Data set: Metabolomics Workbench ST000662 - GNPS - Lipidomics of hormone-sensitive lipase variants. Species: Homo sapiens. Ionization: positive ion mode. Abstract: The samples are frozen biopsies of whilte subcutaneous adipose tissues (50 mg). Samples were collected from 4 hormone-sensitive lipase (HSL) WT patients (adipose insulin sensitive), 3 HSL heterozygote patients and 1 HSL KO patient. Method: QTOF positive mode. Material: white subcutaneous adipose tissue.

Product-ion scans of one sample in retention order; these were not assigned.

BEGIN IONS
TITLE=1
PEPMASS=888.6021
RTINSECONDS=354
870.6302 24
628.5366 999
627.5323 178
342.3090 48
341.3050 62
END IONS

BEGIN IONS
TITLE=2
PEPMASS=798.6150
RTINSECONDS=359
740.5559 999
603.5319 54
599.5041 49
587.0528 25
411.0459 42
217.0173 22
184.0737 173
END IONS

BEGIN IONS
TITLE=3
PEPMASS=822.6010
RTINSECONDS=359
822.6028 723
764.5587 999
184.0736 215
END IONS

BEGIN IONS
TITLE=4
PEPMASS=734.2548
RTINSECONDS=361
734.2501 41
732.2327 46
674.2281 125
616.1767 724
186.0778 139
185.0766 317
184.0737 999
125.0007 22
END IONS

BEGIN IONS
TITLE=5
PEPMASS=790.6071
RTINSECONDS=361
732.5520 999
649.5183 20
605.5397 153
604.5356 32
603.5350 21
184.0736 295
END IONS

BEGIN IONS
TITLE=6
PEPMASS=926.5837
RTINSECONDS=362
926.5825 343
732.5523 999
184.0732 106
END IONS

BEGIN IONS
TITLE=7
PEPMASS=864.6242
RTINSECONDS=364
864.6262 299
806.5687 999
679.5643 31
540.5385 32
526.3266 25
184.0737 134
END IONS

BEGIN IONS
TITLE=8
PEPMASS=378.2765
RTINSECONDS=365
378.2736 999
369.7921 25
369.7740 57
369.2652 453
265.2724 21
264.2900 21
264.2664 238
259.1562 42
222.0150 111
195.0380 28
184.0746 35
162.9475 535
136.9293 61
118.9206 71
END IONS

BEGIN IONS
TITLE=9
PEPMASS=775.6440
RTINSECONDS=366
775.6360 370
759.5624 37
758.5664 974
717.5884 999
603.5319 99
575.4998 92
502.3284 75
496.3367 156
478.3255 88
185.0712 59
184.8557 57
184.0727 974
166.0628 58
125.0002 170
END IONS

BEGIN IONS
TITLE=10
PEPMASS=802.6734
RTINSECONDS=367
802.6721 495
782.5631 883
744.5773 53
617.5494 147
603.5303 468
599.4905 121
526.3319 78
496.3388 115
478.3324 117
184.0726 999
183.9164 50
166.0635 48
125.0003 158
86.0994 47
END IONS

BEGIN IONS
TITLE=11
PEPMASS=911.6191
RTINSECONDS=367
911.6108 284
717.6579 41
717.5901 999
715.2753 24
184.0728 217
END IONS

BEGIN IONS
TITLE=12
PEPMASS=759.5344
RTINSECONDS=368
757.1660 225
576.5036 36
503.3306 29
497.3419 59
496.3394 36
185.8217 31
185.0748 358
184.9661 43
184.8544 92
184.0728 999
166.0625 22
125.0002 114
86.0983 48
END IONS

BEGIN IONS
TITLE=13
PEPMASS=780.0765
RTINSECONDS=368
778.0602 36
760.5743 41
759.5670 187
758.5654 49
721.4763 999
597.4839 724
575.5021 206
185.0751 63
184.0727 148
146.9818 108
END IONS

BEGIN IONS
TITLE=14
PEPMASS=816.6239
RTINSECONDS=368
816.6196 153
758.5680 999
631.5547 21
184.0734 160
END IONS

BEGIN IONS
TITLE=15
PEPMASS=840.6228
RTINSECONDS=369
840.6201 167
782.5681 999
655.5564 79
184.0727 159
END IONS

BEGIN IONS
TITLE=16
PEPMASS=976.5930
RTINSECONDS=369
976.5973 255
782.5675 999
184.0731 103
END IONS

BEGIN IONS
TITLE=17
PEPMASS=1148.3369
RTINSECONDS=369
1148.3326 999
1020.7131 21
1020.2238 39
1008.2130 13
781.5557 67
780.5494 470
769.5563 13
759.5733 54
758.5675 343
721.4802 44
597.4869 18
575.5018 13
502.3302 30
184.0732 38
END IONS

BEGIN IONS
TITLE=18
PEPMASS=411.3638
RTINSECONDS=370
411.3619 999
344.2013 64
343.1981 172
321.2026 31
319.1992 97
303.2196 94
271.2035 28
217.0191 401
173.1291 40
109.0658 40
97.0649 37
83.0867 82
69.0760 32
55.0569 48
END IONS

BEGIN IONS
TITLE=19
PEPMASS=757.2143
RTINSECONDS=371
727.5217 108
698.4655 53
696.4830 82
696.4647 44
629.4327 42
628.9286 54
603.5294 66
575.5010 157
534.5292 97
502.3300 125
478.3261 132
185.0755 85
184.0729 999
124.9991 49
END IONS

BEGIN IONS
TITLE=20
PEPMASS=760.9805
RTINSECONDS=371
186.0777 177
185.0764 344
184.0735 999
125.0004 37
END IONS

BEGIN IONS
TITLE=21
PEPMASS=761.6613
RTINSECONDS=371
759.1646 71
758.5647 20
187.0804 48
186.0777 348
185.0763 448
184.0733 999
124.9996 29
END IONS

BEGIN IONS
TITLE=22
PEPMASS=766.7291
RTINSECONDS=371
764.1543 26
758.5680 642
625.5142 308
581.5410 697
580.5378 133
579.5333 97
184.0735 999
124.9995 22
END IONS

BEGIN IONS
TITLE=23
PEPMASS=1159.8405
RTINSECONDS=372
1159.8306 999
782.5582 85
781.5559 494
780.5497 779
759.5658 126
758.5676 431
722.4763 57
721.4743 83
598.4880 22
184.0720 96
END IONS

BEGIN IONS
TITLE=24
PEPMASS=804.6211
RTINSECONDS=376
784.5912 23
746.5689 999
745.4781 49
621.4839 43
605.5435 48
184.0728 179
END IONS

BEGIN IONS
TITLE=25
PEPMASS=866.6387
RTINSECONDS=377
866.6365 225
808.5850 999
184.0731 144
END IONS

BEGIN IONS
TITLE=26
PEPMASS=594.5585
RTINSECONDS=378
594.5555 999
579.5389 138
577.5157 68
559.5057 200
545.4896 34
541.5048 29
527.4749 75
518.5017 26
433.3600 17
262.2461 17
253.2525 35
137.1330 18
123.1158 16
59.0640 215
END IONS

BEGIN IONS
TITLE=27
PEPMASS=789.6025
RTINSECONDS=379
789.6042 879
733.4721 58
648.5009 25
605.5513 55
604.5369 999
603.5356 83
327.2883 34
210.9787 26
186.0774 41
185.0758 37
184.0726 174
END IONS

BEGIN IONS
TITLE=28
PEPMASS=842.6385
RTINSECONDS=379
842.6360 144
784.5848 999
184.0732 137
END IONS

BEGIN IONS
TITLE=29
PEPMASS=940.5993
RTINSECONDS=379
940.5979 293
887.6775 30
784.6224 37
784.5821 150
746.5683 999
744.2112 21
184.0728 216
END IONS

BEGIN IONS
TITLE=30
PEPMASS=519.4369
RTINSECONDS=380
519.4404 999
517.7883 12
501.4868 26
501.4605 9
281.2667 21
280.2639 20
263.2558 135
262.2527 100
257.2103 9
251.2595 21
250.2539 13
183.1716 10
123.1187 9
95.0879 13
END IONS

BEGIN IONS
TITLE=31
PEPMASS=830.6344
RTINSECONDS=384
830.6371 236
772.5829 999
771.4911 156
647.5012 135
184.0729 143
END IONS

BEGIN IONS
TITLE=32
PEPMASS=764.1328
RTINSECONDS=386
762.1343 35
705.4846 999
581.4903 108
579.5353 599
559.5125 61
279.2685 42
146.9823 79
END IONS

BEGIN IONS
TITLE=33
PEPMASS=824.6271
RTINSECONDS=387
824.6243 184
766.5751 999
184.0738 158
END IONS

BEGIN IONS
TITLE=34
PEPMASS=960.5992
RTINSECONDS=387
960.6036 327
766.5752 999
184.0731 106
END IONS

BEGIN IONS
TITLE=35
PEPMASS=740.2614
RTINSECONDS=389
735.5641 133
723.5626 24
681.4910 306
599.5035 999
557.5131 62
551.5042 154
535.5139 54
484.3393 23
478.3263 33
330.2776 23
313.2749 109
185.0759 123
184.0731 544
125.0007 47
END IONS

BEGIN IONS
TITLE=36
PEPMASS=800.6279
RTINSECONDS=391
742.5742 999
184.0735 187
END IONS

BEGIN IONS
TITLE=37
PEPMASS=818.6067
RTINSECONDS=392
818.6094 596
760.5847 999
184.0735 227
END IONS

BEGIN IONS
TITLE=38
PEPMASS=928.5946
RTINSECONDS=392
928.5974 336
760.5844 74
734.5688 999
184.0730 185
END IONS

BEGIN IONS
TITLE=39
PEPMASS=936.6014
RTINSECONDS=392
936.5994 251
883.6905 25
742.5717 999
184.0734 114
END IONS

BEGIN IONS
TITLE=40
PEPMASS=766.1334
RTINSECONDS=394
764.1334 23
760.5809 130
707.4999 155
625.5190 999
583.5066 26
581.5406 28
577.5187 30
561.5209 22
526.3326 26
496.3365 20
341.3057 34
339.2896 43
184.0733 807
125.0003 34
END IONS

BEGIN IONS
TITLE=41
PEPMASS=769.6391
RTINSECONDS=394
767.1590 76
761.5872 101
760.5865 94
628.5385 85
503.3320 38
502.3280 27
185.0764 269
184.0734 999
125.0006 42
END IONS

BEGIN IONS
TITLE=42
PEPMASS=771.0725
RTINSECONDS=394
769.1641 23
760.5844 104
504.3468 26
186.0775 46
185.0762 178
184.0733 999
125.0006 29
END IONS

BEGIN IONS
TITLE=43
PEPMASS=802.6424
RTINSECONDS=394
802.6423 153
744.5875 999
184.0726 235
END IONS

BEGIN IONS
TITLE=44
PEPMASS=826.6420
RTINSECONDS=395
826.6416 180
768.5891 999
184.0734 170
END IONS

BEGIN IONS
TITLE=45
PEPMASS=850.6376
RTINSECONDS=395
850.6374 209
815.6817 37
792.5875 999
603.5303 67
577.5194 106
575.5084 22
551.5012 43
551.3934 140
550.4838 21
184.0722 157
END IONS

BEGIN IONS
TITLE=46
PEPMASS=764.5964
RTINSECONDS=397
764.5977 999
762.1509 5
705.4835 24
579.5339 179
187.0809 14
186.0782 61
185.0765 58
184.0737 125
END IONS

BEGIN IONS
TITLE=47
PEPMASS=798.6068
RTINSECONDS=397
798.5991 999
796.0394 6
739.4659 71
738.4745 108
695.4377 8
615.4793 5
186.0796 7
185.0755 6
184.0736 198
162.9575 7
END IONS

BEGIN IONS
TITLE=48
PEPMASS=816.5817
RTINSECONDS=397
816.5886 999
814.0079 6
799.6227 6
799.5905 6
758.5717 114
757.5124 226
654.6488 6
633.5239 44
631.5676 98
611.5400 16
184.0730 60
146.9811 6
END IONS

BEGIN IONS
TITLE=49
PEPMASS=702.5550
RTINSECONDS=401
684.5215 65
561.5187 999
560.5120 53
559.5013 40
462.2843 41
461.2858 53
366.2661 273
365.2648 429
364.2599 364
339.2802 676
338.2773 960
337.2743 621
280.2693 38
267.2874 41
END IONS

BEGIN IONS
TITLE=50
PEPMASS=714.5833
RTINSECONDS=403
714.5878 999
679.5560 349
679.5301 117
559.5093 106
551.5059 193
537.4838 104
523.4724 401
469.3578 330
455.3424 127
443.2545 200
441.3203 414
427.3098 46
378.2711 58
213.1115 126
END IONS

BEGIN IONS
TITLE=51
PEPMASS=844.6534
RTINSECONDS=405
844.6536 165
786.6007 999
184.0733 134
END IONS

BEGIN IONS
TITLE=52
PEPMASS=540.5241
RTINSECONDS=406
540.5234 153
523.1433 57
522.5142 999
522.4619 115
507.1057 50
504.5026 86
326.9664 39
285.0471 42
283.2854 63
283.0485 75
281.0485 95
266.2749 209
265.2718 401
264.2683 219
END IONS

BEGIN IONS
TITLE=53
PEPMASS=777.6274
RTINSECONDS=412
768.5560 96
759.5530 89
744.5846 112
719.5778 560
636.5433 557
603.5351 440
391.2812 320
390.2781 390
388.2925 955
387.2893 811
361.2729 131
186.0783 152
185.0766 246
184.0736 999
END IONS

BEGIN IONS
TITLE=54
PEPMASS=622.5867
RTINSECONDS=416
622.5900 999
605.4923 143
604.6003 323
592.3781 53
587.5516 48
564.5359 42
546.5233 41
522.5303 40
327.2834 40
275.2056 44
264.2661 42
262.2472 62
195.0363 40
59.0634 313
END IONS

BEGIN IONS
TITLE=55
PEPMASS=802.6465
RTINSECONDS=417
744.5900 999
603.5334 167
184.0734 202
END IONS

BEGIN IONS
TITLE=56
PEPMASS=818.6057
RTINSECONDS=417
818.6058 999
816.0148 9
760.5858 58
759.5272 42
635.5333 11
633.5820 142
550.3301 6
184.0732 124
END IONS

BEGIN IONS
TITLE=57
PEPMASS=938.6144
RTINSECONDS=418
938.6064 545
744.5895 999
603.5333 122
195.0359 30
184.0724 106
END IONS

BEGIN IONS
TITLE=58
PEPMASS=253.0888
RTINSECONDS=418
253.0907 86
195.0365 999
152.9895 29
134.9787 73
116.9685 813
114.9529 35
59.0643 461
END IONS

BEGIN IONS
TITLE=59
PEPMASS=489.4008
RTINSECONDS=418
489.3993 979
447.3781 177
431.3803 254
431.3542 105
430.3674 56
429.3660 999
428.3725 194
403.3911 216
385.3777 66
191.0690 136
166.0913 52
165.0915 81
151.0777 58
59.0642 190
END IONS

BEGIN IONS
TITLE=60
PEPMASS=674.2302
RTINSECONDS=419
674.2297 244
616.1741 999
614.1807 194
557.1716 21
557.1565 33
END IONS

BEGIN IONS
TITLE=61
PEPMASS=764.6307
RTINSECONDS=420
762.1850 70
579.5352 61
387.2901 32
186.0781 169
185.0766 398
184.0739 999
125.0005 32
END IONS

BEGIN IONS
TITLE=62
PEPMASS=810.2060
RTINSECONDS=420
810.2064 900
752.5577 74
751.5013 28
616.1777 999
557.1646 24
389.3054 22
184.0735 227
END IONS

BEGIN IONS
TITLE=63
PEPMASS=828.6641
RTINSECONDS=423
828.6536 248
770.6063 999
629.5529 25
184.0736 204
END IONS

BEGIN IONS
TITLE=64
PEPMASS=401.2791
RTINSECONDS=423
401.2763 126
341.1433 91
341.0925 181
327.2236 44
310.2140 649
309.2110 999
308.7549 29
265.1460 80
163.0158 84
149.1108 60
137.0606 57
124.9997 55
END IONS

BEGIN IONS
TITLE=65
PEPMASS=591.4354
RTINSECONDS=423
591.4432 999
574.5204 111
573.4878 881
573.4331 120
555.4814 60
517.4595 95
509.3631 45
499.4507 140
481.4428 45
407.3539 48
337.2775 140
313.2760 49
311.2591 114
197.0814 292
END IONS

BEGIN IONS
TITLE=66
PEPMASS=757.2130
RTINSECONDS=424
681.9998 122
616.5598 721
616.5371 77
615.5699 539
588.5494 263
501.3610 139
390.2808 245
389.3113 639
364.2680 237
361.2675 74
279.2690 376
266.2798 203
184.0740 999
125.0004 165
END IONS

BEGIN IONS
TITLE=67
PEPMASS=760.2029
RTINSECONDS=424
758.2316 34
742.6272 54
185.0771 183
184.0741 999
125.0011 24
END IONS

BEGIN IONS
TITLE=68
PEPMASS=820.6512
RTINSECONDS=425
762.6010 999
184.0743 230
END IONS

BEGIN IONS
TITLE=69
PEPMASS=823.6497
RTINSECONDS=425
823.6395 999
820.9979 16
805.6646 7
785.5814 11
784.5958 6
765.6099 128
764.6030 23
764.5328 17
762.6008 20
640.5366 8
550.4914 9
549.4889 6
185.0776 21
184.0740 166
END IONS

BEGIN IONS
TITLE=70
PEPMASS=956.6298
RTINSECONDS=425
956.6299 281
762.6007 999
184.0744 107
END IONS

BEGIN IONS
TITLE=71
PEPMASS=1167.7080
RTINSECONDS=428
1167.7062 999
1164.1750 23
789.6174 20
788.6285 37
788.6042 19
616.1782 870
612.5453 23
574.5212 35
END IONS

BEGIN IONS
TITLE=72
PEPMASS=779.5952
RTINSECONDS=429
761.5686 64
721.5594 237
638.5587 950
637.5565 56
580.5388 372
579.5344 92
393.2956 76
392.2945 102
391.2811 326
390.3088 999
390.2794 334
389.3063 827
388.2936 226
387.2902 182
END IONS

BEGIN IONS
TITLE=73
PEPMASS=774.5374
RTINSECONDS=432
774.5419 999
772.1619 12
772.0871 9
731.4979 266
651.5303 16
633.5217 81
611.5380 15
605.5515 9
463.2217 26
307.3010 10
186.0780 27
185.0763 85
184.0734 428
164.0089 25
END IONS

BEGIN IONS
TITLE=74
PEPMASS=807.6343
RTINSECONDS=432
807.6336 999
805.0710 6
772.6072 6
748.5611 234
624.5672 136
508.3717 6
END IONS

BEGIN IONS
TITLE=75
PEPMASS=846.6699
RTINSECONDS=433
846.6674 203
788.6165 999
184.0735 140
END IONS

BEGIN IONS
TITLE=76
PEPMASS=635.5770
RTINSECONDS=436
618.5178 685
600.5073 999
340.2929 193
339.2903 171
338.2771 369
337.2735 279
336.2620 166
335.2591 138
262.2242 31
261.2204 33
END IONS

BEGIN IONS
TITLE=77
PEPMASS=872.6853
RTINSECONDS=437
855.7508 115
854.6559 52
833.6422 35
814.6343 999
812.4825 49
650.5795 45
601.5206 122
599.5025 261
577.5146 52
575.5032 404
573.4871 165
445.3744 65
429.3734 35
184.0732 149
END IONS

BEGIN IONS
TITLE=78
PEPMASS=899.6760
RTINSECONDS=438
882.7660 41
881.6865 999
841.6403 44
783.5908 21
643.4594 414
605.4797 266
602.5252 81
601.5201 53
600.5090 74
599.5031 35
589.4822 209
575.5033 33
293.2116 76
277.2168 71
END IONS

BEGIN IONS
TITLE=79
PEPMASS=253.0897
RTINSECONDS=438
253.0894 89
195.0362 999
152.9891 34
134.9787 75
116.9689 870
114.9528 37
88.9387 30
59.0643 456
END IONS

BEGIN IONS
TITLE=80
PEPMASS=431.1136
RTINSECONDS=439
431.1120 74
413.3425 25
237.0827 999
195.0355 611
167.0698 84
166.0942 41
165.0905 63
152.9884 21
151.0773 25
134.9789 38
116.9692 210
END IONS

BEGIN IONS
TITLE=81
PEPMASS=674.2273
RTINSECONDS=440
674.2316 241
656.6462 22
616.1754 999
614.1791 317
589.4782 25
557.1629 23
END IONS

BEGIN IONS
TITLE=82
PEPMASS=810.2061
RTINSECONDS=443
810.2071 956
751.5209 48
627.5336 32
616.1757 999
557.1629 28
184.0726 36
END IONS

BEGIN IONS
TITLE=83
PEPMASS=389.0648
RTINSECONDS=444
389.0636 66
371.0540 186
195.0360 999
152.9895 24
134.9783 49
116.9686 339
END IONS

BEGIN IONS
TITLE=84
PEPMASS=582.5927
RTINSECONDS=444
582.5911 999
565.0815 76
547.4767 209
429.3788 28
389.0654 168
371.0537 351
329.0041 29
285.2441 52
268.9431 33
195.0349 447
165.0923 34
116.9684 30
59.0801 33
59.0640 247
END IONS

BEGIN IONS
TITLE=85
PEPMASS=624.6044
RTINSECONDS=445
624.6027 250
589.5033 79
519.4411 778
491.4101 158
463.3796 101
437.3629 118
435.3483 113
409.3292 100
407.3144 999
379.2831 117
353.2670 57
327.2526 717
263.2375 85
59.0636 73
END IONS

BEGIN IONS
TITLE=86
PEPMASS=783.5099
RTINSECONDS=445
783.5095 566
772.6143 106
765.6432 686
724.5109 59
631.5609 75
603.5895 283
602.5888 51
589.4790 999
585.5748 87
576.5051 50
263.2567 64
262.2533 98
217.0176 568
184.0732 208
END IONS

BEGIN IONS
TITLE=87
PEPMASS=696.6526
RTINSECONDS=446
696.6490 999
694.4371 8
679.4472 7
581.5450 17
577.5032 5
575.4965 14
549.4850 48
451.3431 19
425.3363 7
425.3175 8
423.3089 29
397.2951 13
311.2947 239
END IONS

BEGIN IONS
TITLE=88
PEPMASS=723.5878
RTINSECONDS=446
723.5928 999
664.4545 35
663.4529 575
607.3911 148
582.5408 73
576.5044 31
551.3231 87
548.4687 68
495.2652 80
478.3608 39
452.3427 36
426.3321 33
311.2932 44
59.0639 62
END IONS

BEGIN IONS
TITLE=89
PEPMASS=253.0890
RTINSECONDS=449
253.0899 111
195.0362 999
152.9890 31
134.9789 69
116.9689 839
114.9527 33
88.9383 32
59.0644 487
END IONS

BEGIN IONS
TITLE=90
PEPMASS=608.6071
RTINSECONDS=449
608.6101 253
575.5028 33
552.3323 869
551.3326 90
496.2689 999
495.2656 257
440.2063 323
439.2035 130
384.1436 123
383.1399 103
328.0848 55
327.0792 62
313.2758 25
59.0643 114
END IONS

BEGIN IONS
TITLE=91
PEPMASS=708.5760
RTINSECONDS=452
708.5729 464
691.5574 24
663.4529 999
607.3898 480
575.5024 372
551.3284 346
549.4857 81
495.2673 275
463.3406 24
439.2033 64
435.3092 183
411.3098 105
409.2956 25
383.1396 22
END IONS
